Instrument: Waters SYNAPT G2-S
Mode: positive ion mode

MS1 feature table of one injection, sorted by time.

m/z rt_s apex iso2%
158.974 118 1.6e2 -
207.984 118 1.1e2 -
219.059 118 1.1e2 -
150.914 118 9.9e1 -
260.938 118 8.1e1 -
115.007 118 7.1e1 -
144.981 118 6.6e1 -
170.976 118 3.1e2 -
116.975 118 2.5e2 -
296.902 118 1.1e2 -
192.938 119 2.1e2 -
141.935 119 2.1e2 -
217.859 119 2.1e2 -
301.074 119 1.7e2 -
202.893 119 9.5e1 -
182.961 120 4.0e2 -
152.904 120 1.0e2 -
138.963 121 7.8e1 -
125.986 122 2.2e2 -
177.956 122 1.0e2 -
161.097 122 9.7e1 -
134.942 123 2.1e2 -
262.861 123 1.5e2 -
247.891 123 1.4e2 -
135.992 123 1.0e2 -
136.922 124 1.6e2 -
177.128 124 1.3e2 -
122.059 124 1.1e2 -
232.892 124 9.2e1 -
218.926 125 1.9e2 -
127.979 125 3.9e2 -
170.978 125 3.5e2 -
100.932 125 3.4e2 -
98.985 125 1.1e2 -
246.861 128 4.4e2 -
104.009 128 2.5e2 -
323.829 128 1.7e2 -
98.970 129 2.6e2 -
140.966 129 1.8e2 -
127.957 129 1.7e2 -
